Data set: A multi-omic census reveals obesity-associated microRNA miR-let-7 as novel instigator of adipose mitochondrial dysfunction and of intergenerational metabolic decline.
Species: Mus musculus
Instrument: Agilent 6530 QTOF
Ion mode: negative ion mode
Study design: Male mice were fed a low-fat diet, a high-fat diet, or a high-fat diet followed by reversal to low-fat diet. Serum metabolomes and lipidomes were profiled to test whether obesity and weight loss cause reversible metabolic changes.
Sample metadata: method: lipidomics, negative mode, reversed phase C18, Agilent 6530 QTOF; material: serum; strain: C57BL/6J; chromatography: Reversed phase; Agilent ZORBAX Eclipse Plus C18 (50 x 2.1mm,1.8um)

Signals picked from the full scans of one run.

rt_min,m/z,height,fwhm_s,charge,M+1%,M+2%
1.51,557.332,1.3e3,7,-,-,-
1.52,629.364,2.4e3,34,-,-,-
1.52,520.908,1.7e3,9,-,-,-
1.52,656.892,1.2e3,6,-,-,-
1.52,384.935,1.2e3,17,-,-,-
1.52,255.011,1.1e3,16,-,-,-
1.53,401.136,1.6e3,12,-,-,-
1.53,203.030,1.1e3,11,-,-,-
1.54,374.991,2.5e3,77,-,-,-
1.54,308.191,1.1e3,12,-,-,-
1.55,511.361,2.8e3,6,1,41,-
1.55,389.193,1.6e3,4,-,-,-
1.55,397.229,1.4e3,7,-,-,-
1.55,311.168,1.2e3,22,-,-,-
1.55,226.979,1.2e3,19,-,-,-
1.55,239.123,1.1e3,4,-,-,-
1.57,387.272,3.0e3,7,1,29,-
1.57,319.222,1.2e3,6,-,-,-
1.58,134.864,1.8e3,26,-,-,-
1.59,586.345,1.2e3,14,-,-,-
1.59,436.281,1.7e3,7,1,42,-
1.59,219.006,1.5e3,6,-,-,-
1.60,158.937,1.6e3,26,-,-,-
1.60,482.152,1.1e3,21,-,-,-
1.61,132.867,1.8e3,37,-,-,-
1.61,538.992,1.4e3,4,-,-,-
1.61,381.232,1.2e3,14,-,-,-
1.61,703.006,1.2e3,7,-,-,-
1.62,585.343,2.5e3,16,-,-,-
1.62,251.197,1.3e3,4,-,-,-
1.63,397.227,1.6e3,14,-,-,-
1.63,202.032,1.1e3,8,-,-,-
1.64,331.188,1.5e3,8,-,-,-
1.64,217.121,2.2e3,7,-,-,-
1.65,566.380,1.8e3,7,-,-,-
1.65,253.138,1.2e3,7,-,-,-
1.66,389.192,1.5e3,6,-,-,-
1.66,538.998,1.5e3,26,-,-,-
1.66,594.373,1.3e3,13,-,-,-
1.66,382.292,1.2e3,7,-,-,-
1.66,146.970,1.2e3,12,-,-,-
1.67,276.991,2.4e3,37,-,-,-
1.67,225.003,2.2e3,19,-,-,-
1.67,213.184,1.7e3,14,-,-,-
1.67,422.144,1.5e3,8,-,-,-
1.67,703.000,1.3e3,22,-,-,-
1.68,221.013,1.8e3,6,-,-,-
1.68,520.910,1.1e3,9,-,-,-
1.69,195.085,1.4e3,4,-,-,-
1.69,283.036,1.3e3,5,-,-,-
1.70,309.174,2.9e3,29,-,-,-
1.70,456.994,1.9e3,63,-,-,-
1.70,373.009,1.5e3,70,-,-,-
1.70,301.006,1.3e3,7,-,-,-
1.71,520.913,1.3e3,15,-,-,-
1.72,121.032,1.2e3,2,-,-,-
1.73,277.184,1.6e3,31,-,-,-
1.73,219.002,1.6e3,8,-,-,-
1.75,541.316,2.0e3,14,1,47,-
1.75,620.999,1.5e3,79,-,-,-
1.75,342.271,1.2e3,7,-,-,-
1.76,197.962,2.5e3,20,-,-,-
1.76,423.270,1.5e3,7,-,-,-
1.76,283.032,1.1e3,2,-,-,-
1.77,389.288,2.4e3,63,-,-,-
1.77,358.997,1.2e3,16,-,-,-
1.77,633.032,1.2e3,24,-,-,-
1.77,335.035,1.1e3,7,-,-,-
1.78,687.410,1.2e3,8,1,61,-
1.80,291.199,1.3e3,9,-,-,-
1.81,233.026,2.3e3,70,-,-,-
1.81,154.998,1.7e3,4,-,-,-
1.81,337.225,1.3e3,2,-,-,-
1.82,202.029,1.4e3,6,-,-,-
1.84,292.027,1.8e3,10,-,-,-
1.84,269.090,1.5e3,18,-,-,-
1.85,291.007,2.3e3,69,-,-,-
1.85,253.033,1.6e3,7,-,-,-
1.85,430.155,1.3e3,34,-,-,-
1.85,559.337,1.1e3,10,-,-,-
1.86,741.368,2.5e3,8,-,-,-
1.86,475.209,2.3e3,30,-,-,-
1.86,747.386,2.3e3,10,-,-,-
1.86,636.348,1.9e3,9,1,44,-
1.86,642.395,1.5e3,10,-,-,-
1.86,560.330,1.4e3,7,1,57,-
1.86,419.251,1.4e3,12,-,-,-
1.87,300.007,1.7e3,35,-,-,-
1.87,612.383,1.4e3,8,-,-,-
1.87,240.975,1.4e3,10,-,-,-
1.87,171.130,1.2e3,4,-,-,-
1.88,558.332,2.9e3,9,-,-,-
1.88,234.975,1.9e3,42,-,-,-
1.88,121.031,1.4e3,15,-,-,-
1.88,181.009,1.3e3,11,-,-,-
1.88,302.998,1.3e3,4,-,-,-
1.88,203.027,1.3e3,18,-,-,-
1.88,463.284,1.3e3,11,-,-,-
1.88,497.292,1.1e3,15,-,-,-
1.88,822.370,2.6e3,9,1,43,-
